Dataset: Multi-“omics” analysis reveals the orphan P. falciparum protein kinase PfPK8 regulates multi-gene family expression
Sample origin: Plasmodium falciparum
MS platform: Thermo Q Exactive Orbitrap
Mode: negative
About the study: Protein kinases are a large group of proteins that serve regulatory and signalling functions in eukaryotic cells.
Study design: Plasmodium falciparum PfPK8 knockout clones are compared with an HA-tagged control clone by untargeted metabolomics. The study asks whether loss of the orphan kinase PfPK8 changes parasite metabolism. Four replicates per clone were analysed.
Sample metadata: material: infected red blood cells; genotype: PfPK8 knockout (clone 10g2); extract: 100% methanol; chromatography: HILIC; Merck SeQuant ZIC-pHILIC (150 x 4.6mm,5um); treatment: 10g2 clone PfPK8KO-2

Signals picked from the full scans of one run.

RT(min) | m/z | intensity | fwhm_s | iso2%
15.42 | 415.146 | 7.2e4 | 15 | -
15.42 | 274.022 | 6.9e4 | 4 | -
15.42 | 348.971 | 6.9e4 | 6 | -
15.42 | 158.944 | 5.7e4 | 4 | -
15.44 | 252.039 | 2.3e5 | 5 | -
15.44 | 209.070 | 2.3e5 | 12 | -
15.44 | 340.128 | 1.1e5 | 7 | -
15.44 | 581.161 | 8.7e4 | 5 | -
15.44 | 136.962 | 8.6e4 | 5 | -
15.44 | 776.476 | 7.6e4 | 5 | -
15.44 | 180.952 | 7.6e4 | 9 | -
15.44 | 331.055 | 7.2e4 | 5 | -
15.44 | 446.948 | 5.9e4 | 5 | -
15.46 | 549.305 | 2.9e5 | 6 | -
15.46 | 112.977 | 2.0e5 | 6 | -
15.46 | 228.063 | 1.7e5 | 11 | -
15.46 | 174.947 | 1.5e5 | 8 | -
15.46 | 280.036 | 1.5e5 | 7 | -
15.46 | 112.997 | 1.3e5 | 5 | -
15.46 | 404.053 | 1.2e5 | 7 | -
15.46 | 118.952 | 1.0e5 | 13 | -
15.46 | 308.058 | 8.2e4 | 12 | -
15.46 | 136.950 | 7.9e4 | 6 | -
15.46 | 378.013 | 6.7e4 | 6 | -
15.46 | 469.195 | 6.4e4 | 5 | -
15.46 | 336.889 | 6.0e4 | 4 | -
15.47 | 254.913 | 3.6e5 | 5 | -
15.47 | 344.050 | 3.3e5 | 8 | -
15.47 | 198.918 | 1.2e5 | 6 | -
15.47 | 413.215 | 1.1e5 | 13 | -
15.47 | 330.880 | 1.0e5 | 7 | -
15.47 | 532.840 | 1.0e5 | 5 | -
15.47 | 232.902 | 9.8e4 | 6 | -
15.47 | 475.990 | 8.6e4 | 7 | -
15.47 | 442.027 | 7.9e4 | 6 | -
15.47 | 630.816 | 7.7e4 | 5 | -
15.47 | 434.865 | 7.5e4 | 6 | -
15.47 | 732.036 | 6.9e4 | 5 | -
15.47 | 307.047 | 6.1e4 | 8 | -
15.47 | 634.059 | 6.0e4 | 5 | -
15.47 | 268.984 | 5.6e4 | 4 | -
15.47 | 873.451 | 4.9e4 | 5 | -
15.49 | 424.966 | 3.6e5 | 8 | -
15.49 | 334.880 | 3.2e5 | 7 | -
15.49 | 196.895 | 1.8e5 | 12 | -
15.49 | 428.856 | 1.6e5 | 13 | -
15.49 | 236.903 | 1.3e5 | 8 | -
15.49 | 432.857 | 9.6e4 | 7 | -
15.49 | 573.966 | 8.1e4 | 7 | -
15.49 | 152.986 | 7.2e4 | 14 | -
15.49 | 352.890 | 6.3e4 | 7 | -
15.49 | 671.944 | 5.8e4 | 6 | -
15.49 | 728.793 | 5.6e4 | 6 | -
15.50 | 510.858 | 4.3e5 | 13 | -
15.50 | 526.831 | 1.2e5 | 7 | -
15.50 | 624.807 | 1.1e5 | 10 | -
15.50 | 314.958 | 9.4e4 | 38 | -
15.50 | 103.999 | 7.1e4 | 18 | -
15.50 | 216.981 | 6.5e4 | 18 | -
15.50 | 127.897 | 6.0e4 | 6 | -
15.50 | 214.145 | 4.7e4 | 19 | -
15.52 | 608.836 | 2.7e5 | 13 | -
15.52 | 522.942 | 1.0e5 | 7 | -
15.52 | 534.804 | 7.0e4 | 9 | -
15.54 | 706.812 | 2.0e5 | 12 | -
15.54 | 804.789 | 1.1e5 | 11 | -
15.54 | 703.934 | 1.0e5 | 5 | -
15.54 | 311.169 | 9.6e4 | 21 | -
15.54 | 605.957 | 9.6e4 | 9 | -
15.54 | 902.764 | 8.6e4 | 7 | -
15.54 | 806.756 | 8.3e4 | 10 | -
15.54 | 194.997 | 8.1e4 | 10 | -
15.55 | 435.119 | 1.3e5 | 9 | -
15.55 | 474.185 | 1.1e5 | 10 | -
15.55 | 612.801 | 7.5e4 | 10 | -
15.57 | 880.785 | 3.4e5 | 10 | -
15.57 | 312.025 | 2.0e5 | 13 | -
15.57 | 293.928 | 1.7e5 | 14 | -
15.57 | 745.887 | 1.6e5 | 9 | -
15.57 | 696.899 | 1.2e5 | 11 | -
15.57 | 507.979 | 1.1e5 | 10 | -
15.58 | 133.024 | 4.2e5 | 7 | -
15.58 | 194.917 | 3.0e5 | 14 | -
15.58 | 112.994 | 2.1e5 | 11 | -
15.58 | 941.842 | 1.3e5 | 7 | -
15.58 | 176.911 | 1.2e5 | 8 | -
15.58 | 132.998 | 1.2e5 | 14 | -
15.58 | 615.976 | 8.7e4 | 10 | -
15.60 | 791.321 | 3.1e5 | 9 | -
15.60 | 840.309 | 2.4e5 | 11 | -
15.60 | 794.876 | 2.2e5 | 9 | -
15.60 | 843.864 | 1.9e5 | 7 | -
15.60 | 490.881 | 1.8e5 | 12 | -
15.60 | 588.859 | 1.2e5 | 9 | -
15.60 | 517.999 | 1.1e5 | 8 | -
15.60 | 990.828 | 1.1e5 | 6 | -
15.60 | 806.943 | 1.0e5 | 9 | -
15.60 | 987.277 | 9.7e4 | 7 | -
15.60 | 269.248 | 8.7e4 | 9 | -
15.60 | 904.918 | 8.6e4 | 8 | -
15.62 | 237.091 | 4.4e5 | 11 | -
15.62 | 420.021 | 4.3e5 | 11 | -
15.62 | 978.762 | 2.2e5 | 8 | -
15.62 | 742.333 | 1.9e5 | 6 | -
15.62 | 610.989 | 1.6e5 | 8 | -
15.62 | 892.853 | 1.5e5 | 6 | -
15.62 | 708.966 | 1.3e5 | 12 | -
15.62 | 210.963 | 1.2e5 | 11 | -
15.62 | 358.126 | 1.1e5 | 9 | -
15.63 | 938.288 | 2.3e5 | 8 | -
15.63 | 513.011 | 2.2e5 | 12 | -
15.63 | 889.299 | 2.0e5 | 9 | -
15.63 | 835.331 | 1.4e5 | 6 | -
15.63 | 786.340 | 1.4e5 | 4 | -
15.63 | 884.318 | 1.3e5 | 7 | -
15.63 | 166.975 | 1.2e5 | 11 | -
15.63 | 982.295 | 9.9e4 | 6 | -
15.63 | 298.858 | 7.0e4 | 12 | -
15.65 | 292.889 | 3.9e5 | 4 | -
15.65 | 933.306 | 1.3e5 | 6 | -
15.65 | 142.975 | 1.0e5 | 9 | -
15.66 | 804.329 | 2.2e5 | 6 | -
15.66 | 116.935 | 1.4e5 | 251 | -
15.66 | 202.012 | 1.4e5 | 12 | -
15.66 | 480.982 | 1.1e5 | 8 | -
15.68 | 853.319 | 2.0e5 | 8 | -
15.68 | 96.957 | 1.9e5 | 11 | -
15.68 | 902.306 | 1.6e5 | 8 | -
15.68 | 951.296 | 1.1e5 | 5 | -
15.70 | 923.827 | 2.8e5 | 7 | -
15.70 | 874.839 | 2.4e5 | 6 | -
15.70 | 96.982 | 2.3e5 | 6 | -
15.70 | 133.000 | 2.2e5 | 13 | -
15.70 | 755.340 | 2.0e5 | 5 | -
15.70 | 176.923 | 1.9e5 | 6 | -
15.70 | 1021.806 | 1.6e5 | 7 | -
15.70 | 390.955 | 1.1e5 | 5 | -
15.71 | 133.025 | 4.9e5 | 7 | -
15.71 | 825.851 | 4.5e5 | 7 | -
15.71 | 356.999 | 4.2e5 | 13 | -
15.71 | 112.994 | 2.4e5 | 8 | -
15.71 | 776.863 | 2.3e5 | 7 | -
15.71 | 896.361 | 1.3e5 | 5 | -
15.71 | 360.141 | 1.2e5 | 11 | -
15.71 | 454.977 | 1.1e5 | 9 | -
15.71 | 749.854 | 1.1e5 | 8 | -
15.71 | 935.892 | 5.7e4 | 9 | -
15.73 | 966.870 | 2.6e5 | 7 | -
15.73 | 847.372 | 2.1e5 | 7 | -
15.73 | 749.395 | 2.0e5 | 7 | -
15.73 | 945.348 | 1.8e5 | 4 | -
15.73 | 1064.849 | 1.7e5 | 6 | -
15.73 | 307.115 | 1.3e5 | 11 | -
15.73 | 994.338 | 1.3e5 | 4 | -
15.73 | 112.976 | 8.9e4 | 11 | -
15.73 | 1162.821 | 8.7e4 | 4 | -
15.73 | 246.146 | 8.0e4 | 14 | -
15.74 | 868.893 | 4.2e5 | 7 | -
15.74 | 798.383 | 2.2e5 | 8 | -
15.74 | 819.904 | 2.0e5 | 8 | -
15.74 | 1015.859 | 1.6e5 | 4 | -
15.74 | 651.877 | 1.4e5 | 19 | -
15.74 | 917.880 | 1.3e5 | 6 | -
15.74 | 101.061 | 1.1e5 | 607 | -
15.74 | 678.886 | 1.0e5 | 6 | -
15.74 | 1086.365 | 9.2e4 | 6 | -
15.74 | 555.865 | 7.9e4 | 14 | -
15.74 | 977.861 | 7.4e4 | 6 | -
15.74 | 638.184 | 6.0e4 | 12 | -
15.74 | 631.902 | 5.8e4 | 8 | -
15.74 | 988.850 | 5.6e4 | 15 | -
15.74 | 457.888 | 4.9e4 | 7 | -
15.74 | 760.387 | 4.9e4 | 6 | -
15.76 | 194.966 | 3.2e5 | 7 | -
15.76 | 700.406 | 1.6e5 | 6 | -
15.76 | 386.016 | 8.1e4 | 12 | -
15.76 | 858.364 | 6.2e4 | 6 | -
15.76 | 761.368 | 5.2e4 | 5 | -
15.76 | 772.922 | 5.1e4 | 5 | -
15.78 | 911.935 | 4.8e5 | 9 | -
15.78 | 1009.912 | 2.2e5 | 9 | -
15.78 | 792.436 | 2.0e5 | 8 | -
15.78 | 890.413 | 1.8e5 | 6 | -
15.78 | 841.426 | 1.7e5 | 8 | -
15.78 | 1107.887 | 1.4e5 | 6 | -
15.78 | 1052.955 | 1.3e5 | 9 | -
15.78 | 988.390 | 1.2e5 | 6 | -
15.78 | 1058.898 | 7.8e4 | 4 | -
15.78 | 830.896 | 7.8e4 | 5 | -
15.78 | 141.009 | 6.5e4 | 12 | -
15.78 | 950.392 | 6.5e4 | 5 | -
15.78 | 651.418 | 5.9e4 | 8 | -
15.78 | 928.873 | 5.7e4 | 4 | -
15.78 | 951.378 | 5.0e4 | 5 | -
15.78 | 837.915 | 4.9e4 | 3 | -
15.78 | 809.374 | 4.9e4 | 5 | -
15.78 | 416.190 | 4.9e4 | 10 | -
15.79 | 219.978 | 2.8e5 | 14 | -
15.79 | 857.001 | 2.2e5 | 9 | -
15.79 | 721.928 | 2.0e5 | 7 | -
